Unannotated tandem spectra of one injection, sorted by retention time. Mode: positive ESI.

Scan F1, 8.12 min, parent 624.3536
pic 211.134 intensité 1231, pic 393.969 intensité 253, pic 413.978 intensité 237, pic 415.971 intensité 204, pic 455.988 intensité 311,
pic 475.995 intensité 290, pic 477.989 intensité 428, pic 540.005 intensité 1078, pic 558.013 intensité 472, pic 622.028 intensité 9999

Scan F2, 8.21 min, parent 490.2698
pic 197.119 intensité 949, pic 210.127 intensité 899, pic 211.134 intensité 9999, pic 212.138 intensité 1688, pic 353.198 intensité 234,
pic 353.700 intensité 1240, pic 354.204 intensité 571, pic 412.177 intensité 415, pic 436.250 intensité 604, pic 437.251 intensité 335

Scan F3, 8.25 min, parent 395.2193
pic 148.962 intensité 2727, pic 170.994 intensité 3982, pic 173.010 intensité 3200, pic 174.991 intensité 9999, pic 176.988 intensité 3120,
pic 177.005 intensité 5190, pic 185.009 intensité 3269, pic 189.006 intensité 9140, pic 191.000 intensité 2839, pic 203.022 intensité 4304

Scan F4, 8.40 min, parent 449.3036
pic 93.071 intensité 1531, pic 98.984 intensité 4160, pic 104.051 intensité 629, pic 109.100 intensité 1054, pic 149.131 intensité 608,
pic 155.009 intensité 9999, pic 183.042 intensité 5922, pic 284.294 intensité 770, pic 332.305 intensité 679, pic 447.300 intensité 765

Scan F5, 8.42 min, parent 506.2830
pic 196.113 intensité 720, pic 197.118 intensité 4438, pic 198.120 intensité 694, pic 210.126 intensité 2130, pic 211.133 intensité 9999,
pic 212.137 intensité 2062, pic 496.273 intensité 1560, pic 497.272 intensité 606, pic 498.281 intensité 228, pic 503.375 intensité 404

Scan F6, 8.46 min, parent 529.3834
pic 191.106 intensité 989, pic 203.131 intensité 841, pic 211.134 intensité 1211, pic 225.164 intensité 1150, pic 226.162 intensité 901,
pic 245.149 intensité 996, pic 435.179 intensité 828, pic 509.354 intensité 1291, pic 527.367 intensité 2308, pic 529.387 intensité 9999

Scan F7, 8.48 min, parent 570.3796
pic 196.111 intensité 898, pic 197.117 intensité 4785, pic 198.119 intensité 809, pic 210.128 intensité 992, pic 211.134 intensité 9999,
pic 212.137 intensité 1797, pic 213.142 intensité 251, pic 281.132 intensité 146, pic 555.375 intensité 150, pic 570.382 intensité 2741

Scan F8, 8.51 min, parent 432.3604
pic 123.080 intensité 622, pic 150.069 intensité 2292, pic 151.074 intensité 9999, pic 152.081 intensité 1077, pic 164.080 intensité 687,
pic 191.108 intensité 2152, pic 192.109 intensité 834, pic 203.104 intensité 629, pic 414.351 intensité 5629, pic 415.351 intensité 2032

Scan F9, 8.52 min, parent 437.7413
pic 207.102 intensité 238, pic 210.129 intensité 834, pic 211.134 intensité 9999, pic 212.137 intensité 1703, pic 234.091 intensité 441,
pic 235.098 intensité 5019, pic 236.102 intensité 795, pic 237.111 intensité 380, pic 345.169 intensité 208, pic 380.152 intensité 289

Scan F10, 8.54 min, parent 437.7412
pic 207.102 intensité 343, pic 210.128 intensité 854, pic 211.134 intensité 9999, pic 212.137 intensité 1704, pic 234.092 intensité 460,
pic 235.097 intensité 4995, pic 236.101 intensité 1101, pic 237.109 intensité 247, pic 345.169 intensité 176, pic 380.149 intensité 236

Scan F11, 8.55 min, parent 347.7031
pic 146.058 intensité 404, pic 147.063 intensité 361, pic 196.112 intensité 2968, pic 197.118 intensité 9999, pic 198.125 intensité 1431,
pic 210.128 intensité 1909, pic 211.134 intensité 5068, pic 212.139 intensité 919, pic 221.124 intensité 267, pic 254.138 intensité 603

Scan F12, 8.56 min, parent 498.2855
pic 117.959 intensité 307, pic 164.109 intensité 361, pic 192.101 intensité 3418, pic 210.125 intensité 1081, pic 211.134 intensité 9999,
pic 212.136 intensité 2531, pic 328.189 intensité 331, pic 335.209 intensité 1280, pic 438.261 intensité 2639, pic 439.266 intensité 755

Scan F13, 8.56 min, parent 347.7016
pic 120.081 intensité 550, pic 195.101 intensité 607, pic 196.115 intensité 3108, pic 197.119 intensité 9999, pic 198.123 intensité 1161,
pic 210.126 intensité 1462, pic 211.135 intensité 6874, pic 212.137 intensité 1277, pic 234.914 intensité 612, pic 236.877 intensité 545

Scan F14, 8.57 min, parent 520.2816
pic 83.087 intensité 163, pic 195.102 intensité 196, pic 196.105 intensité 146, pic 210.126 intensité 1194, pic 211.134 intensité 9999,
pic 212.137 intensité 1587, pic 231.211 intensité 143, pic 269.224 intensité 170, pic 324.271 intensité 133, pic 445.265 intensité 148

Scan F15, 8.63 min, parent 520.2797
pic 119.085 intensité 506, pic 149.133 intensité 203, pic 197.117 intensité 271, pic 210.127 intensité 1274, pic 211.133 intensité 9999,
pic 212.135 intensité 1627, pic 235.173 intensité 236, pic 350.377 intensité 427, pic 381.329 intensité 278, pic 448.352 intensité 206

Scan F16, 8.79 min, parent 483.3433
pic 139.075 intensité 546, pic 151.071 intensité 556, pic 169.967 intensité 572, pic 197.118 intensité 9999, pic 198.123 intensité 2549,
pic 219.169 intensité 641, pic 324.267 intensité 975, pic 341.311 intensité 1007, pic 344.995 intensité 646, pic 483.342 intensité 1319

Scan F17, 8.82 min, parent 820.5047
pic 211.135 intensité 1243, pic 347.225 intensité 983, pic 515.340 intensité 1168, pic 530.320 intensité 1074, pic 532.338 intensité 1152,
pic 533.349 intensité 9999, pic 534.351 intensité 3264, pic 535.354 intensité 856, pic 802.504 intensité 971, pic 820.499 intensité 1953

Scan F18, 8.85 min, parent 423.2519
pic 148.966 intensité 3318, pic 149.011 intensité 2878, pic 158.996 intensité 3701, pic 170.994 intensité 5224, pic 173.009 intensité 2966,
pic 174.990 intensité 9999, pic 176.989 intensité 5473, pic 189.005 intensité 6894, pic 195.067 intensité 2942, pic 199.028 intensité 4091

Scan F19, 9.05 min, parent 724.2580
pic 101.072 intensité 672, pic 433.116 intensité 226, pic 667.195 intensité 619, pic 668.205 intensité 171, pic 668.282 intensité 180,
pic 669.216 intensité 173, pic 683.233 intensité 9999, pic 684.237 intensité 3322, pic 685.232 intensité 4565, pic 686.238 intensité 1083

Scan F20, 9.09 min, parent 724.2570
pic 101.073 intensité 1071, pic 205.156 intensité 450, pic 262.211 intensité 539, pic 285.152 intensité 429, pic 667.201 intensité 900,
pic 679.425 intensité 482, pic 683.234 intensité 9999, pic 684.231 intensité 6269, pic 685.232 intensité 2993, pic 686.236 intensité 1803

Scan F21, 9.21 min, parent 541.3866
pic 96.091 intensité 805, pic 177.089 intensité 1691, pic 205.081 intensité 756, pic 219.101 intensité 848, pic 247.128 intensité 810,
pic 271.260 intensité 1053, pic 276.166 intensité 2015, pic 282.282 intensité 994, pic 291.226 intensité 1156, pic 541.387 intensité 9999

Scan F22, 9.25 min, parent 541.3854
pic 139.042 intensité 813, pic 149.058 intensité 689, pic 198.045 intensité 516, pic 203.140 intensité 494, pic 205.087 intensité 537,
pic 219.099 intensité 1583, pic 264.267 intensité 1583, pic 276.167 intensité 1501, pic 308.159 intensité 616, pic 541.386 intensité 9999

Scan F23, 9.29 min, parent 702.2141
pic 223.064 intensité 4306, pic 285.011 intensité 3508, pic 299.061 intensité 5082, pic 355.069 intensité 9999, pic 356.074 intensité 2356,
pic 357.069 intensité 2304, pic 359.030 intensité 5175, pic 361.028 intensité 1661, pic 371.100 intensité 1709, pic 429.090 intensité 1611

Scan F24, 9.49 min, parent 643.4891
pic 123.123 intensité 837, pic 129.007 intensité 913, pic 153.090 intensité 996, pic 205.119 intensité 790, pic 249.146 intensité 1019,
pic 284.823 intensité 766, pic 309.165 intensité 872, pic 365.230 intensité 819, pic 641.475 intensité 9999, pic 643.487 intensité 8979

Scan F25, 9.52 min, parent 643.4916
pic 147.127 intensité 804, pic 209.110 intensité 743, pic 220.136 intensité 987, pic 231.944 intensité 999, pic 277.133 intensité 890,
pic 331.225 intensité 1633, pic 350.241 intensité 1170, pic 640.473 intensité 737, pic 641.474 intensité 8891, pic 643.489 intensité 9999

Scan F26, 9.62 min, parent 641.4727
pic 193.090 intensité 837, pic 243.208 intensité 922, pic 264.273 intensité 865, pic 266.250 intensité 887, pic 290.141 intensité 1034,
pic 347.215 intensité 3166, pic 348.229 intensité 816, pic 622.610 intensité 1647, pic 639.464 intensité 5170, pic 641.475 intensité 9999

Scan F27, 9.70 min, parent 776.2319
pic 223.062 intensité 2175, pic 285.008 intensité 2081, pic 299.060 intensité 4150, pic 300.065 intensité 1996, pic 355.070 intensité 9999,
pic 356.071 intensité 4289, pic 357.070 intensité 2301, pic 359.029 intensité 4509, pic 371.102 intensité 1980, pic 429.088 intensité 2106

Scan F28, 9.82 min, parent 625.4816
pic 393.969 intensité 488, pic 455.991 intensité 359, pic 477.988 intensité 892, pic 540.007 intensité 1665, pic 541.007 intensité 607,
pic 558.021 intensité 382, pic 622.029 intensité 9999, pic 623.031 intensité 4689, pic 623.459 intensité 545, pic 625.481 intensité 962

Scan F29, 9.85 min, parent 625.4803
pic 393.970 intensité 392, pic 413.977 intensité 531, pic 477.989 intensité 706, pic 540.004 intensité 1412, pic 541.007 intensité 459,
pic 558.020 intensité 700, pic 622.028 intensité 9999, pic 623.034 intensité 4087, pic 623.461 intensité 579, pic 625.481 intensité 968

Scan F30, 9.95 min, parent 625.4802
pic 455.992 intensité 365, pic 475.995 intensité 546, pic 477.988 intensité 671, pic 540.005 intensité 1617, pic 541.011 intensité 523,
pic 558.012 intensité 384, pic 622.030 intensité 9999, pic 623.033 intensité 5058, pic 623.468 intensité 272, pic 625.482 intensité 1184

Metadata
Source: Mus musculus
Mass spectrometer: impact
Health: healthy
Extract: methanol-water (1:1)
Material: caecum tissue
Method: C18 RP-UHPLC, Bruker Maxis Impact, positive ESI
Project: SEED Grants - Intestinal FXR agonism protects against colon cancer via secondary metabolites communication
